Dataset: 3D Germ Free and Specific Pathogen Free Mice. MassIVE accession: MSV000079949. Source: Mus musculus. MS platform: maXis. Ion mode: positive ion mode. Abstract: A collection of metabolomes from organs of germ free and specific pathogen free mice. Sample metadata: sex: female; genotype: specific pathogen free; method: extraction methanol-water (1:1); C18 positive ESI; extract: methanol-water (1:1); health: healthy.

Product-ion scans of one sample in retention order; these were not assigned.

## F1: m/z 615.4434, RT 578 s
615.444 100
613.415 13
613.309 11
611.897 13
611.882 17
558.162 11
493.364 12
465.176 10
449.317 12
416.256 15
415.251 12
354.235 13
314.314 16
313.300 12
242.843 13
192.987 11
137.131 10
97.067 13

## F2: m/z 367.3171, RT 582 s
351.083 32
349.312 28
325.335 47
324.323 100
321.975 20
321.269 29
305.005 22
292.727 29
261.807 27
256.301 20
241.049 29
207.184 27
183.184 24
161.132 28
149.131 22
140.966 33
109.099 31
82.071 29

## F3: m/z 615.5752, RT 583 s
615.581 100
613.418 16
558.484 15
485.354 15
425.307 15
389.247 15
338.340 18
330.240 30
329.241 50
315.135 20
311.121 16
309.867 18
276.240 18
203.030 17
133.092 18
112.073 14
87.044 21
81.067 18

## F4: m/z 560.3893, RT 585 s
560.389 100
558.369 27
501.422 13
501.358 13
500.369 23
498.384 12
449.270 11
389.259 11
388.249 22
311.760 14
303.139 14
235.114 12
230.118 11
218.114 11
197.079 13
193.124 11
190.123 12
178.129 11

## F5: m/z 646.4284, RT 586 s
646.433 100
602.530 14
586.997 15
586.411 32
474.275 15
433.078 15
399.264 17
347.172 13
332.207 15
301.129 16
281.156 15
234.149 19
214.105 16
197.073 13
193.116 20
162.052 15
146.088 15
115.081 18

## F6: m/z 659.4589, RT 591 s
659.459 16
618.192 12
613.861 11
607.489 25
607.390 54
598.620 12
552.337 14
551.413 13
551.330 93
545.860 12
496.276 14
495.264 100
439.203 44
437.862 12
430.250 14
383.133 15
353.219 11
268.296 13

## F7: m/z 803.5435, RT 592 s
618.450 9
423.289 9
415.274 16
414.266 45
413.265 100
396.973 10
396.894 8
354.841 9
326.220 8
302.145 9
301.140 10
184.071 31
184.049 9
169.122 8
164.010 8
145.091 9
137.131 10
136.118 8

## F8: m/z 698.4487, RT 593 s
698.445 100
696.485 12
501.325 11
487.342 11
413.267 17
410.751 11
388.288 11
372.148 10
316.712 11
261.167 11
258.159 18
256.196 13
204.128 13
203.126 17
200.122 20
171.082 11
159.153 12
87.044 19

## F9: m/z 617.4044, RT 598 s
617.405 100
615.639 29
615.585 48
594.429 20
553.325 20
447.708 20
426.851 21
367.793 22
340.285 20
301.250 23
253.164 28
235.158 20
207.141 21
206.892 23
189.121 29
157.128 21
149.022 19
99.079 23

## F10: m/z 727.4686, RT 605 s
727.468 27
725.376 6
724.519 7
723.485 6
705.327 7
689.437 6
688.440 9
687.530 6
687.438 20
686.439 54
685.433 100
429.780 5
417.246 5
272.185 7
229.139 8
203.127 18
200.121 5
87.048 7

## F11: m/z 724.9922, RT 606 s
721.509 7
687.434 19
686.438 37
685.431 100
664.463 6
663.451 10
546.644 5
389.824 5
346.225 5
342.771 6
319.205 9
220.959 5
204.128 7
203.126 8
200.120 16
184.075 6
99.079 5
87.043 16

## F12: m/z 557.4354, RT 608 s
557.439 100
554.831 10
540.471 11
536.066 13
519.363 15
367.114 10
343.758 12
328.212 10
294.860 9
284.997 10
241.905 12
200.954 10
189.090 10
183.060 9
158.964 10
157.018 10
115.071 10
87.044 11

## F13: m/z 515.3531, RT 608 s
515.354 65
513.670 12
513.409 100
470.325 17
454.064 13
438.232 10
335.250 11
328.323 11
296.114 12
285.830 11
283.263 18
256.263 10
228.060 10
184.885 11
171.115 11
137.029 10
134.016 12
87.044 12

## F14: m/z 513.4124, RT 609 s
513.414 100
471.814 12
451.358 8
444.819 7
437.692 7
363.782 7
329.276 7
319.047 11
309.882 8
309.816 7
284.280 8
256.260 7
225.050 9
209.123 8
171.017 9
168.041 7
133.088 8
89.059 8

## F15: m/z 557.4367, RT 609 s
557.441 100
555.371 12
554.865 16
554.331 14
536.353 14
525.384 12
521.273 11
501.267 15
353.023 17
317.143 11
301.289 12
284.812 11
226.012 15
224.064 15
216.924 12
205.109 13
142.937 13
113.061 11

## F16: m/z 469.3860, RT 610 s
469.386 100
467.764 4
467.382 4
467.335 3
467.171 6
465.737 4
443.328 4
437.322 5
437.230 3
411.125 4
366.205 7
357.200 4
355.932 6
351.281 5
284.820 3
283.269 5
270.237 3
162.136 4

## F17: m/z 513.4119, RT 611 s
513.411 100
495.268 7
473.275 10
377.162 6
351.259 6
336.796 7
334.807 6
331.071 6
319.804 8
256.263 8
239.146 7
225.194 6
212.097 7
197.079 8
160.162 7
133.086 9
124.104 7
117.099 7

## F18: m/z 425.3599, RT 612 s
425.358 100
423.143 6
422.374 6
420.375 4
407.221 8
371.160 9
343.199 8
325.327 10
282.186 8
273.913 10
258.899 7
142.123 11
118.089 8
113.099 9
109.101 12

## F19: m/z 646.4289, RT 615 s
646.429 100
608.795 17
592.494 18
587.159 22
429.278 48
370.036 18
353.832 21
284.811 33
273.210 19
261.995 17
235.097 18
233.178 22
215.167 35
177.120 18
157.124 23
120.009 17
115.076 21
87.048 21

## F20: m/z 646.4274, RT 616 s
646.420 100
643.484 18
630.601 33
547.627 14
509.890 16
504.679 17
475.011 14
352.785 16
336.906 14
244.171 22
207.156 17
206.137 19
203.124 15
184.889 14
177.123 14
158.144 15
157.122 25
81.931 14

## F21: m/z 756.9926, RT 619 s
756.993 100
755.001 17
747.477 21
719.072 19
664.476 20
475.294 29
310.869 20
302.221 18
257.962 17
247.837 23
237.976 21
229.144 22
203.128 37
200.120 19
184.074 45
166.116 24
115.073 19
87.044 43

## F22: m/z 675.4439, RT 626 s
675.436 100
673.453 18
537.577 14
475.287 14
422.770 17
352.799 15
315.202 15
273.199 15
244.164 14
206.134 17
177.122 16
175.135 15
137.101 15
131.104 14
115.075 17
101.095 14
99.079 15
87.042 15

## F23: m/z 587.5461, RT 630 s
587.548 100
585.425 8
522.966 7
474.447 7
429.285 7
400.743 8
382.865 6
364.985 7
350.160 6
284.812 6
272.975 7
251.008 6
250.856 6
247.199 8
235.132 7
200.869 7
147.121 7
140.068 6

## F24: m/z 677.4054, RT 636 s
677.405 100
675.541 11
675.451 18
652.953 11
619.349 12
520.397 14
495.795 14
487.021 14
321.701 14
275.158 12
243.897 10
216.927 11
208.887 12
201.129 16
189.047 14
157.119 10
115.080 17
101.056 12

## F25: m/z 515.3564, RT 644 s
515.355 100
513.486 14
513.405 15
513.262 14
483.322 14
469.345 17
421.998 18
411.270 12
309.819 21
246.999 13
231.777 12
209.074 12
197.892 13
186.908 11
184.975 14
184.878 14
120.979 16
76.930 12

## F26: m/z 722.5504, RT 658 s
722.549 100
720.473 17
719.487 14
685.430 26
579.480 16
475.287 13
469.317 15
353.228 15
315.223 14
311.262 13
301.009 20
268.299 14
203.128 22
158.146 14
157.124 13
117.090 12
116.075 14
87.041 16

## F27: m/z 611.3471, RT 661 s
609.087 16
554.396 23
553.389 84
397.416 12
367.168 12
361.152 11
355.260 13
327.339 11
315.180 14
314.182 14
313.179 100
310.311 13
282.281 19
263.199 11
227.913 12
216.921 11
214.955 11
179.075 15

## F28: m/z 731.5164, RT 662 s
729.437 44
728.454 43
727.981 56
727.472 59
565.391 49
551.836 46
519.189 51
448.918 44
360.247 57
270.715 58
235.158 61
215.157 47
206.139 86
203.133 41
177.119 100
175.181 46
117.095 41
75.092 42

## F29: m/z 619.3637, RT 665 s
619.366 100
617.407 26
617.340 12
616.607 14
615.578 23
560.553 12
554.389 16
553.384 26
510.135 12
443.222 14
390.377 11
386.991 14
314.183 13
281.841 13
243.856 16
213.099 13
206.892 13
107.972 13

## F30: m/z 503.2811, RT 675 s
503.281 100
501.425 12
501.370 21
501.305 12
482.434 9
459.294 9
457.270 16
457.094 9
456.227 10
400.330 14
357.181 11
325.204 9
287.011 10
218.919 9
208.893 10
184.894 11
162.047 10
100.916 9

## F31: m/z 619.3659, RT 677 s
619.363 100
617.471 11
617.404 10
616.595 10
602.540 13
519.553 11
485.362 11
416.263 10
392.820 12
346.865 10
320.693 10
269.995 10
242.849 10
227.943 10
216.921 29
197.081 14
150.933 10
132.987 10

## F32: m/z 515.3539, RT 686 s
515.352 100
508.136 12
471.314 11
470.796 12
469.310 14
408.036 11
355.118 12
343.214 11
336.070 12
318.784 12
312.291 16
304.669 15
297.886 12
261.040 14
256.260 12
218.929 12
163.001 11
90.977 14

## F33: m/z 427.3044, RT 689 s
427.305 100
425.357 18
350.336 10
325.844 11
323.963 11
320.818 10
313.008 9
311.298 10
298.027 11
275.204 11
273.141 11
260.944 10
219.141 11
165.116 11
158.963 40
135.005 12
104.053 16
90.979 14

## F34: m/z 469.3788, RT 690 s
429.061 88
426.290 79
412.999 81
387.193 85
335.113 87
331.184 100
302.136 69
234.890 79
231.064 100
229.116 66
218.915 66
213.182 73
196.987 70
181.944 66
179.105 91
133.084 67
128.952 78
107.969 63

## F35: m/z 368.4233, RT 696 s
368.422 100
366.025 4
363.352 4
356.736 5
351.321 5
350.314 4
349.315 5
325.397 5
325.327 16
324.324 18
293.131 5
233.228 4
227.058 4
188.151 6
183.178 5
169.879 6
162.994 4
121.066 4

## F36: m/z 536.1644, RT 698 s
533.407 21
505.112 18
503.102 17
496.979 16
454.088 16
416.032 27
415.037 27
361.278 16
359.038 18
301.069 18
300.062 22
299.308 21
299.061 100
281.051 15
263.255 38
262.249 39
252.273 19
167.062 16

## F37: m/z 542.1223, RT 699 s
542.123 100
540.527 59
524.108 30
499.275 30
363.017 34
311.293 62
301.064 36
285.293 33
279.022 31
276.991 30
257.268 40
256.948 31
256.265 77
242.088 37
227.005 33
225.044 30
184.883 30
123.114 29

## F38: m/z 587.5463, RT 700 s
587.547 100
585.390 11
567.337 10
536.225 10
471.326 12
352.888 10
336.977 10
314.863 10
311.282 16
289.769 13
283.248 11
273.205 13
269.016 13
226.952 29
200.115 12
192.095 10
191.033 10
188.976 10

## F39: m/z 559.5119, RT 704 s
559.516 100
557.434 25
516.322 15
515.317 29
468.222 15
450.820 12
376.936 14
354.970 12
352.797 12
344.727 12
314.873 13
286.832 15
226.953 27
216.925 15
181.945 12
158.015 15
139.067 12
90.975 18

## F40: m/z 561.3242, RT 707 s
561.323 93
559.514 100
559.380 73
516.338 12
515.327 48
457.276 18
448.988 14
371.167 13
337.033 15
327.287 15
260.240 12
179.144 13
158.970 15
139.012 12
135.005 12
121.014 14
96.918 12
90.976 20

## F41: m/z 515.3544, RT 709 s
515.356 100
513.379 14
470.323 13
469.309 11
428.236 10
423.257 10
411.277 10
381.797 16
377.061 11
369.232 14
344.212 10
315.139 11
305.284 14
275.088 12
259.212 10
256.257 14
253.135 11
123.118 11

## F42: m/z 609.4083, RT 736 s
609.408 100
527.965 11
497.101 13
473.257 11
359.198 14
356.288 11
338.205 12
310.348 11
283.265 11
282.283 11
273.124 11
218.920 11
194.033 12
184.888 11
158.963 11
134.017 15
124.085 12
90.987 11

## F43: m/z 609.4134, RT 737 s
609.412 100
607.412 10
606.440 7
603.110 9
588.883 8
550.993 8
472.962 7
427.257 8
417.286 6
359.174 7
332.971 8
269.126 7
238.900 6
227.949 8
200.945 7
132.987 12
117.090 7
80.948 6

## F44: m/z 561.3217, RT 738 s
561.322 100
559.510 71
559.381 60
539.357 12
413.114 14
328.856 12
325.111 12
298.967 12
284.273 13
228.952 13
226.949 16
186.991 12
167.942 12
158.965 16
134.021 13
118.971 14
90.978 12
52.033 12

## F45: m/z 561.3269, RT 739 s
561.325 100
559.597 28
559.518 92
559.378 78
549.587 13
536.358 15
516.325 15
457.287 15
380.924 13
282.275 12
252.883 16
226.952 15
218.920 12
176.071 22
158.965 12
148.959 15
135.026 13
107.975 13

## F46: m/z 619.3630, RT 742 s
619.363 100
616.589 30
615.780 12
564.375 11
536.346 16
500.584 13
400.245 11
376.971 12
367.887 11
359.200 12
358.955 11
317.269 11
297.010 12
185.074 13
176.071 13
162.994 15
156.948 14
120.990 12

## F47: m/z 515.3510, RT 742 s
515.348 100
513.398 11
513.327 12
512.503 12
451.986 9
426.800 9
426.266 13
358.710 11
343.223 10
256.262 11
250.944 12
228.949 10
208.941 10
197.924 10
176.062 9
158.961 9
143.147 17
125.022 13

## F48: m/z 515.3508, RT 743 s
515.351 100
513.414 19
512.492 19
508.335 12
484.333 15
469.306 15
438.072 15
428.263 16
427.268 13
426.802 17
405.259 14
343.127 16
335.762 13
314.157 14
310.840 16
269.015 18
236.169 15
184.887 21

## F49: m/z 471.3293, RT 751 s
471.331 100
469.388 25
469.382 16
453.032 12
428.257 12
425.329 12
376.209 11
329.171 9
329.135 10
267.968 12
267.112 11
243.234 9
230.251 9
220.951 12
218.917 12
184.888 11
135.007 11
128.954 12

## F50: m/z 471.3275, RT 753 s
471.327 100
469.377 17
452.887 11
427.433 11
427.259 14
373.183 13
372.174 11
355.203 12
343.235 11
326.837 12
232.976 12
232.891 11
230.924 14
183.116 11
162.997 11
160.034 12
148.988 15
135.007 11

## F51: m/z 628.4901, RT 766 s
626.982 13
625.390 15
562.508 25
561.497 31
560.626 16
560.500 100
558.435 14
521.418 13
355.103 13
324.926 14
320.953 15
233.178 12
226.956 18
216.925 18
175.952 15
175.136 16
157.125 17
81.068 17

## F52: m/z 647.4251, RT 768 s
645.480 24
588.535 24
587.521 69
586.513 100
466.314 15
451.815 15
419.938 14
313.191 23
258.165 16
248.160 20
233.171 15
229.144 27
222.244 15
215.023 17
203.130 16
200.119 16
87.046 17
80.948 16

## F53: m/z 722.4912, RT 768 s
617.398 8
590.009 8
588.523 10
587.524 28
586.619 8
586.515 100
535.286 8
495.318 7
487.321 8
443.295 8
233.178 7
204.140 8
203.125 8
200.122 9
139.075 7
120.962 8
107.968 8
87.043 8

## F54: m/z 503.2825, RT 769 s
503.282 100
501.377 9
501.311 16
501.246 10
458.284 11
455.240 8
444.368 13
437.231 9
424.899 13
414.187 13
399.230 9
389.296 11
341.206 11
283.115 10
242.283 11
184.108 10
151.034 10
82.071 12

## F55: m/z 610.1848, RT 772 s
418.986 26
373.080 13
357.065 37
356.071 70
355.070 100
344.977 23
300.063 21
299.062 65
285.010 48
282.047 15
281.051 27
266.998 24
240.096 15
239.097 44
225.040 13
221.082 16
167.052 16
149.046 18

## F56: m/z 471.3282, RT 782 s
471.328 100
469.430 7
469.384 10
469.069 5
295.148 11
283.229 11
257.800 8
246.107 8
221.173 10
163.150 11
133.090 14

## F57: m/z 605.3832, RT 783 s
605.380 30
603.403 100
602.464 10
567.164 10
561.314 10
560.344 11
539.411 11
538.400 27
537.392 91
537.247 14
536.787 13
347.907 14
203.125 15
198.796 13
179.120 15
163.003 13
141.129 13
115.962 12

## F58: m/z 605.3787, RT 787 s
603.412 41
539.401 12
539.082 11
537.393 100
536.648 13
432.261 12
421.194 12
333.016 11
329.207 12
312.948 12
270.714 11
252.964 12
226.948 13
218.999 11
200.946 12
184.980 12
158.966 13
143.024 12

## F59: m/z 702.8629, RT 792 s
570.241 6
568.977 7
442.872 5
431.905 10
430.911 7
422.778 5
363.924 7
362.924 33
294.943 7
294.857 5
228.953 8
226.951 100
184.074 5
159.964 7
158.964 13
140.068 5
90.975 11
62.895 6
